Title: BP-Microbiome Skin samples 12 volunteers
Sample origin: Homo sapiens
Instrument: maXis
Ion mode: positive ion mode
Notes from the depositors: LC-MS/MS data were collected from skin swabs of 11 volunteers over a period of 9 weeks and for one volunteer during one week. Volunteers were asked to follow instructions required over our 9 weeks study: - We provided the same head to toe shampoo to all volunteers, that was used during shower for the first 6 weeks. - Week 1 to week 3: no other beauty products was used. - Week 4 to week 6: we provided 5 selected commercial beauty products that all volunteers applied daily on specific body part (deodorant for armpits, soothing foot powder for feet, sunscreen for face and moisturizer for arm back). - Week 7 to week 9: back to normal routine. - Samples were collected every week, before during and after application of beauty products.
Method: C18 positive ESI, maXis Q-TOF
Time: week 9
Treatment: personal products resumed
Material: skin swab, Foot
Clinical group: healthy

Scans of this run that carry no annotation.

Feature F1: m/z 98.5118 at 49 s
83.0834 323
87.0055 503
90.5217 375
98.5122 999

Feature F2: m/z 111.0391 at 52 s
79.0157 129
87.0045 772
88.0224 999
96.0060 424
99.0138 946
100.0286 500
105.0161 394
111.0405 447

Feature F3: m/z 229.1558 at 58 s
107.0838 290
116.0677 277
125.0697 161
150.0594 245
189.1241 210
195.1364 174
205.0393 27
211.1732 192
213.0725 85
229.1568 999

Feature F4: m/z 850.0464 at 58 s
233.0790 384
248.9239 369
288.2226 319
319.9299 348
370.9792 362
502.0098 348
563.9724 478
613.7687 369
645.5311 427
675.9597 420
763.1573 398
808.0002 999
809.0037 369
850.0494 652

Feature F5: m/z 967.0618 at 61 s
195.2390 233
245.9343 202
248.9205 206
442.9862 179
509.6726 202
525.9570 291
565.9660 264
573.1154 183
701.0148 202
822.0051 183
827.9146 190
875.8526 198
922.0093 999
923.0063 190

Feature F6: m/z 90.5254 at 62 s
88.0222 868
88.5260 999
90.5254 955

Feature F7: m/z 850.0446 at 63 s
245.9376 397
299.9284 354
360.9436 432
378.1041 397
455.1310 354
543.9758 326
563.9724 340
582.9564 312
652.5859 333
655.9694 418
675.9750 786
720.8489 383
807.9999 999
808.9944 340

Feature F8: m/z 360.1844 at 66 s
105.0303 372
163.0756 999
164.0748 354
186.9731 422
189.1212 316
214.0222 279
215.0267 391
221.1120 273
303.8727 192
331.2099 168
331.2787 323
335.0159 248
344.1223 354
349.2339 385

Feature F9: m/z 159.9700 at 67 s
85.0610 406
97.9774 406
113.9607 474
131.9742 415
132.9741 398
136.8694 466
141.1029 381
141.9575 999
142.9402 550
159.9674 923

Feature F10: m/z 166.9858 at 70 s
84.9645 641
93.0297 440
120.0826 449
130.9678 486
131.0714 605
138.9939 568
139.9871 458
144.0141 330
144.9627 669
148.9735 999
151.0945 596
152.0996 412
162.0087 504
166.9840 660

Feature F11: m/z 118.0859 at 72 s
99.9570 179
118.0859 999

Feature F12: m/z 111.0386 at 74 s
87.0050 999
88.0198 532
96.0137 590
97.0293 442
99.0092 336
100.0325 557

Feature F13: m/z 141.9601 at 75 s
78.8956 999
79.8733 78
88.0236 947
113.0945 753
124.0867 480
125.0975 688

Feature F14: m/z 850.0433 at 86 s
205.0961 395
306.9821 402
320.9403 374
337.0749 359
447.9918 388
455.1732 481
496.9670 388
563.9816 424
583.9837 359
655.9619 453
675.9865 352
676.9753 323
807.9924 999
808.1489 345

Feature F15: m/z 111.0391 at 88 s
87.0038 999
87.0174 244
96.0060 559
99.0152 236
111.0384 488

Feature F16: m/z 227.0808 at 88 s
86.0943 264
95.0481 179
111.0782 293
114.0897 999
116.0708 280
123.0790 225
155.1153 196
182.0546 191
183.1139 429
185.0997 217
209.1616 187
211.1049 264
217.9635 196
227.0814 604

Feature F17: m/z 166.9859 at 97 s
84.9583 999
89.0617 382
113.9416 591
124.0866 434
125.9805 443
126.9799 443
130.9644 321
144.9579 782
148.9778 478
149.0626 295
149.9449 556
149.9668 391
151.0991 513
166.9850 504

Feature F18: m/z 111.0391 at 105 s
87.0036 999
96.0060 323
98.9381 49
99.0137 457
111.0422 396

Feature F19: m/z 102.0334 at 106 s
84.9620 330
88.0233 999
97.0274 456

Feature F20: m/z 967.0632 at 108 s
245.9374 383
248.9267 360
319.9438 443
502.8693 346
558.7908 346
561.2700 338
689.0865 376
769.9814 353
776.1331 428
781.4921 315
812.1234 390
886.9120 368
922.0223 999
923.0054 736

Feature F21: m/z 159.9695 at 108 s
97.0645 304
97.9715 290
98.9657 282
113.9654 434
116.9687 362
118.9416 319
119.9562 275
131.0691 326
131.9741 376
136.9531 340
137.9856 311
141.0887 282
141.9621 391
159.9669 999

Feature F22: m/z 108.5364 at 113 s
89.9626 603
99.0191 999
100.0425 773

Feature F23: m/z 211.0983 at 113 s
149.0626 955
150.0569 418
181.1051 850
185.1293 761
190.0903 90
193.1060 895
194.0547 671
195.1243 999
195.7810 283
211.1008 985

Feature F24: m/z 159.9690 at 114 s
95.0810 553
99.0824 580
113.0954 518
113.9636 999
115.0727 508
131.9728 464
138.9846 571
141.0876 321
141.9548 428

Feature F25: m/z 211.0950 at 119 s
88.0497 546
95.0617 444
150.0643 512
164.9342 401
165.1002 444
171.0404 393
174.9913 435
178.0577 427
184.1219 384
185.9852 410
193.0012 427
195.1003 546
195.1269 999
208.0734 376

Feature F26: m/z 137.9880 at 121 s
84.9601 999
93.0662 441
102.8638 264
102.9697 455
118.9439 478
120.9840 455
121.0321 330

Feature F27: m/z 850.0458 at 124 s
210.0767 312
236.1054 299
366.1360 382
431.9391 369
483.1011 299
500.9811 318
501.0835 325
537.0062 305
655.9684 325
675.9813 439
751.1013 299
758.1130 318
807.9995 999
809.0093 566

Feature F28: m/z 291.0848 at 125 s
86.0945 584
89.9023 440
120.0782 483
123.0459 372
130.0492 483
139.0373 999
165.0515 322
179.0642 305
188.0688 381
189.0508 466
197.0709 474
245.0092 500
266.0119 626
291.0863 432

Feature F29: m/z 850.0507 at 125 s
233.9233 260
245.9436 255
259.0452 233
307.9824 238
340.9325 216
353.0744 211
465.0956 238
519.0046 233
592.2753 220
675.9950 277
735.5464 251
808.0018 497
808.9869 269
850.0536 999

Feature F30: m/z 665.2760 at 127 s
199.1035 999
208.1133 420
234.0418 396
251.0955 389
275.1280 634
297.0877 539
383.1220 460
387.1821 396
414.1741 468
456.9601 452
475.1035 444
502.2988 444
650.5757 468
665.2726 658

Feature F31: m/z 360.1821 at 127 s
88.0421 364
163.0738 999
166.0849 341
181.0520 352
215.0995 341
217.1101 294
234.1300 312
235.0922 312
251.1774 289
298.0341 433
325.1741 312
341.1747 318
342.2478 341
355.7051 329

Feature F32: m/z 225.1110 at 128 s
109.1237 112
140.9955 243
149.0965 256
159.9732 342
167.0676 230
169.1269 473
173.9854 263
177.9739 348
186.0311 289
225.1098 999

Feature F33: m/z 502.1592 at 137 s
84.1176 255
137.0592 429
138.0650 198
160.1417 194
293.0959 228
303.1184 251
310.0757 201
321.9810 224
391.1089 220
397.1549 220
421.2151 247
426.3016 224
483.2759 243
502.1643 999

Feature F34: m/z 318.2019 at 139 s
121.9303 319
123.1164 366
147.0790 314
159.1148 999
171.1364 304
187.1075 504
188.1120 366
193.0856 347
202.0865 300
204.0766 357
210.0824 323
227.1035 390
281.1039 357
316.2033 304

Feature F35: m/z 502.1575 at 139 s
137.0554 308
173.0793 308
185.0860 497
257.1194 371
263.1277 320
298.1302 348
321.1360 297
353.9751 325
354.1098 491
365.6795 285
392.1591 308
450.2116 348
500.6561 343
502.1585 999

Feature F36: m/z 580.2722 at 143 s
77.0855 479
104.0567 619
147.0791 503
205.0050 454
214.9948 570
241.1316 545
258.9909 528
287.1435 528
292.1166 446
299.1439 471
306.1225 479
533.0944 595
535.0687 471
580.2693 999

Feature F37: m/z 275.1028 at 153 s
114.0519 367
137.0578 402
159.0919 884
184.0736 798
202.0871 769
212.0665 424
214.0949 417
241.1524 431
242.0776 439
256.9091 395
257.1450 381
266.0638 467
273.1368 582
275.1054 999

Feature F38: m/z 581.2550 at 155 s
117.0930 398
137.0834 447
140.0670 441
252.0950 680
283.1176 392
287.1413 999
329.1654 380
362.2361 564
399.1465 625
492.7525 386
578.3067 423
579.1704 429
579.2899 441
581.2600 405

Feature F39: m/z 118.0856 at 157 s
90.9553 119
118.0861 999

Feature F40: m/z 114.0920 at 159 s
106.9213 291
114.0909 999

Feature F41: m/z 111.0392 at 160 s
93.0413 612
97.0274 999
108.0218 899

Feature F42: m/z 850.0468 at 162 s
181.0543 542
283.1523 457
291.0915 421
327.0735 428
328.9672 428
329.1728 392
531.1963 457
539.1821 364
568.6603 428
640.3190 371
807.9984 999
808.1349 457
814.2894 414
839.9241 542

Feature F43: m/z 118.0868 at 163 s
98.9598 184
118.0864 999

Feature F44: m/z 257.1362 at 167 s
140.0812 384
161.1016 469
164.9852 378
177.1092 237
179.1122 372
183.0983 271
193.1945 310
223.0987 293
224.1315 265
232.0482 271
233.0486 322
237.2186 237
239.1488 254
257.1365 999

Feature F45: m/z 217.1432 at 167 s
101.0591 281
111.0426 293
143.0733 343
156.1097 319
157.0873 300
161.0966 287
173.0820 999
175.0736 487
183.1016 512
189.0908 319
196.0899 269
199.0994 437
201.1156 293
217.1455 462

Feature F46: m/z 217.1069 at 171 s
118.9743 175
129.0582 196
151.0425 232
155.0634 160
156.0750 221
173.0839 999
174.0826 221
176.0448 227
194.0577 216
199.1389 247
201.1090 293
201.1497 232
217.1095 602

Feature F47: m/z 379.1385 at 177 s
85.0629 557
109.0615 491
133.0888 500
163.0733 442
179.0715 860
181.0524 999
201.8805 606
207.0654 966
228.0743 475
241.0953 450
288.2023 467
299.0856 434
301.1088 459
333.1327 925

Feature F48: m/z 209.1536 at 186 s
111.0782 970
133.0999 661
135.0822 793
137.0579 691
137.0945 999
151.1108 911
153.0598 764
168.0816 793
175.0991 720
176.0605 955
191.1399 970
204.1095 88
209.1501 735

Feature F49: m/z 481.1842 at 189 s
121.1021 421
137.0601 999
145.0513 408
157.1272 401
179.0723 401
190.0821 476
265.0759 537
277.0904 571
285.0756 421
285.1043 686
297.1083 612
401.1465 442
417.2630 387
478.2418 482

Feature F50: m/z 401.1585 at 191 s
86.0946 123
118.0826 125
138.0932 125
167.0743 127
175.0675 177
211.0941 999
212.0948 295
213.1089 143
233.0851 153
235.0681 123
265.0922 131
307.1146 169
383.1475 233
399.2077 131

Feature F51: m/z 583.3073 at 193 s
138.0628 233
142.1309 273
191.0673 225
218.1660 269
233.0850 221
307.1494 269
328.1709 277
329.1547 305
395.2044 999
396.2208 237
420.2366 229
455.3811 313
479.2770 285
558.0490 225

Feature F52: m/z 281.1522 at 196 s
143.1233 888
147.0983 999
159.0844 777
167.0676 809
171.0948 888
188.1139 856
229.1382 729
235.1259 793
245.1463 777
246.1651 904
254.0686 761
262.1549 936
263.1697 999
268.1041 761

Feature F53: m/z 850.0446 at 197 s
149.9426 317
197.0785 639
209.0840 349
221.0442 322
267.1839 344
332.2275 317
417.9780 408
453.2203 317
459.1346 322
469.2035 344
523.1526 311
575.7790 338
592.7016 381
808.0057 999

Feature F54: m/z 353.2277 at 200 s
119.0849 318
125.0919 230
135.0453 220
139.0714 225
149.0578 230
151.0620 289
167.0729 416
239.0163 264
245.1153 235
301.0656 323
310.0200 250
317.9312 343
351.2133 500
353.2250 999

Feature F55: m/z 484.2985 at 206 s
130.0971 271
140.0646 281
151.0768 256
156.0727 311
181.0893 266
223.0944 311
284.1437 316
364.0779 276
414.1508 351
418.0152 341
440.2991 271
480.8326 291
481.2948 311
484.2993 999

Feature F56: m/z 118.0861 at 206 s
117.1513 108
117.4183 157
118.0849 999
118.1237 177

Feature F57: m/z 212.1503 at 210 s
109.0637 110
116.1058 387
133.0866 193
134.0907 335
139.0715 329
149.0143 174
149.0584 999
149.0920 284
150.0682 297
153.0501 271
155.0660 142
194.1104 277
194.9839 284
195.1275 342

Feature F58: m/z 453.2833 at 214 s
91.0540 783
137.0254 729
175.0939 729
177.0935 743
184.0735 675
191.0674 702
277.0343 999
299.9389 675
314.0795 689
369.1323 689
376.1855 675
434.1403 878
435.3050 689
451.2586 716

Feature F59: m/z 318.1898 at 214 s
95.0830 416
107.0200 416
107.0492 853
115.0756 408
133.0717 591
146.0756 430
151.0987 430
168.0997 452
187.1048 394
227.1263 897
240.0778 525
283.1547 999
284.1530 751
301.1692 401

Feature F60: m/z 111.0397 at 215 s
88.0218 407
97.0255 777
108.0177 999

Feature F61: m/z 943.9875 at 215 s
137.0603 370
141.0713 306
165.0492 359
241.0769 370
268.0784 306
305.0732 347
359.1897 347
554.9778 311
595.1777 335
741.7498 376
849.1797 400
870.1210 341
941.3274 323
943.9879 999

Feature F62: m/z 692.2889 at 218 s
138.0278 516
151.0374 999
167.0729 500
168.0920 590
184.0762 491
203.1139 508
243.1400 483
265.0793 647
373.1589 598
383.1577 532
407.0530 491
434.0243 565
466.1171 500
656.3953 549

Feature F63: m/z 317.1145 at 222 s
84.9584 412
107.0486 563
177.0062 436
194.0439 420
219.1215 404
234.1274 484
239.0655 444
251.1085 444
256.9031 468
267.0898 412
291.0408 452
301.1637 404
301.2141 547
317.1140 999

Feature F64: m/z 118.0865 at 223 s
112.9762 187
118.0878 999

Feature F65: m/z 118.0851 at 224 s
98.9539 113
105.5220 106
107.5162 126
118.0862 999

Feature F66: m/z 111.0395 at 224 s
77.9485 78
87.0045 441
88.9193 246
91.0236 584
92.0506 480
96.0080 999
97.0235 869
99.0073 726
99.9094 78
100.0346 895

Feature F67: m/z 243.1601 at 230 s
93.0720 447
98.0661 261
113.0522 290
115.9751 267
133.1003 261
141.0287 331
147.1274 290
186.1018 232
191.1435 534
209.1550 290
226.2108 441
227.1248 999
227.7533 256
228.1374 360

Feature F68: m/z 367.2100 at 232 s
127.0764 367
140.0689 374
152.0826 367
167.1038 510
173.1188 394
184.1625 408
195.0698 394
223.1448 387
246.2215 489
257.1932 360
268.1761 415
278.0279 428
365.1833 612
367.2101 999

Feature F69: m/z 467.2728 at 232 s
101.0573 317
139.0519 418
139.1090 312
140.0822 354
151.0767 307
167.0730 328
185.0295 370
207.0940 291
228.0384 402
229.1595 291
269.1275 307
409.1654 322
459.8083 344
467.2784 999

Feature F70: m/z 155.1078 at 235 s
86.0337 714
93.0758 921
101.0572 441
109.0947 545
113.0585 778
113.9608 350
120.0805 661
127.1141 999
138.0932 519

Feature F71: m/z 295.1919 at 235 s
119.0480 574
153.1311 673
171.0819 999
193.0040 534
194.1601 534
195.0919 524
209.1140 524
211.1703 514
219.0773 544
219.2126 583
228.0863 485
232.9910 495
233.1367 465
253.8818 544

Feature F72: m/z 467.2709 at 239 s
121.0716 524
125.0964 544
140.0712 584
195.1448 613
197.1186 524
237.1086 574
265.1473 524
267.1190 999
280.1998 663
311.1727 603
332.9890 584
337.1701 613
365.2012 613
431.1714 544

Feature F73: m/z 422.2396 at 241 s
97.0690 512
97.0999 551
125.0964 887
179.0697 464
188.8454 464
217.1098 480
226.1211 536
247.1206 847
251.1588 512
263.1441 480
369.2620 799
386.2235 623
387.2095 999
407.1956 471

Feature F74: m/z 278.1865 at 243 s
99.0410 540
109.0677 572
123.0438 322
127.0741 419
149.0293 451
196.9958 475
202.0727 475
205.0849 362
206.0910 370
209.0812 411
214.1184 387
221.0738 387
232.1332 427
278.1856 999

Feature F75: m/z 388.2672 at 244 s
127.0741 346
131.0533 270
149.1015 274
149.1348 258
189.1624 282
191.0756 254
193.1311 342
207.1397 262
237.1942 318
270.1703 999
271.1832 455
339.1184 262
351.2133 246
358.1505 322

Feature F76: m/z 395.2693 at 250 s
115.0777 136
118.0857 999
120.0414 120
161.1321 108
166.0878 104
178.0763 104
199.1473 106
209.1215 133
251.1527 122
262.1230 102
278.1940 172
311.0606 106
325.2500 111
333.2431 163

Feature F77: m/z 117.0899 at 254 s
98.9539 719
114.6600 999

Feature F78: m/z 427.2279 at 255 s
149.1379 190
176.1080 177
179.1043 146
217.1445 211
228.1344 156
233.1549 179
243.0252 156
245.1377 195
376.7099 156
401.2159 256
413.2164 258
413.2689 181
425.2479 193
427.2322 999

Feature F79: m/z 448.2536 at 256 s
75.0519 725
111.0804 931
118.0934 780
149.0967 944
163.1114 835
165.0901 712
227.1302 739
243.1245 808
245.1417 944
261.1230 849
277.1469 862
376.2588 876
413.2077 890
415.2192 999

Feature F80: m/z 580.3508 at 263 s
171.1184 999
229.1624 666
251.1336 986
261.1100 653
269.0719 641
273.1042 756
299.0512 743
340.2468 717
352.0930 871
379.1330 628
398.1343 743
421.2929 628
464.2090 666
578.3438 909

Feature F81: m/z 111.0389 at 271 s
74.9761 858
96.0099 230
97.0303 999
99.0133 948
100.0347 602
102.0449 897
102.1192 410

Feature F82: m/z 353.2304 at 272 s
97.0628 256
99.0411 167
113.8909 241
125.0965 212
161.1397 260
163.0836 230
163.1166 238
195.1033 312
209.1187 212
279.0532 215
296.1469 175
335.2312 227
337.2380 215
353.2293 999

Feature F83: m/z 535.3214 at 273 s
95.0812 386
125.0965 373
203.1452 373
223.1271 379
277.1702 367
301.1763 411
311.1834 329
388.2058 430
433.2257 405
449.2473 424
499.2953 386
516.2062 335
533.3069 474
535.3269 999

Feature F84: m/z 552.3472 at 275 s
165.1259 643
170.1162 564
207.0997 504
221.1597 534
229.1505 524
235.1018 504
241.1232 544
290.2123 613
343.0837 623
345.2283 564
457.2712 722
515.2986 554
550.3763 554
552.3515 999

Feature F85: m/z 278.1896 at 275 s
105.0671 338
123.0835 368
123.1166 346
131.0852 406
149.0264 315
179.0885 496
191.0867 323
204.0864 428
205.1018 240
210.0741 270
232.1696 218
261.1777 466
263.1346 278
278.1865 999

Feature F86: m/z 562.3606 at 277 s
143.1140 703
190.0961 717
207.1485 985
293.1714 816
295.2308 746
305.1472 788
321.1332 802
338.1933 717
346.1395 788
367.1911 802
378.1316 731
450.1326 999
540.5001 731
543.3832 760

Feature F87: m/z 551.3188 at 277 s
141.0667 444
181.1226 595
209.0584 690
213.1259 500
261.1071 428
333.2107 539
336.1783 436
342.2082 491
449.4286 523
450.8161 468
511.1557 444
549.2444 444
549.3690 999
551.3148 714

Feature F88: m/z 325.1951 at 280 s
99.0430 805
125.0298 725
127.0719 951
135.1147 870
183.1388 709
229.2137 854
234.1852 838
247.0864 999
299.2921 677
307.1602 693
308.0946 725
308.2237 741
309.2401 790
323.1847 693

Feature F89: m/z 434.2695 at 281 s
121.0410 958
125.0965 930
137.0580 846
181.0492 860
209.1532 680
237.0444 846
269.0688 791
316.9503 971
337.2506 888
375.1415 846
379.2843 694
399.2341 708
417.2498 999
417.7672 736

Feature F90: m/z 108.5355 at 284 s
87.0053 999
96.0139 934
97.0314 180

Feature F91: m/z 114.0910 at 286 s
81.9368 108
114.0915 999
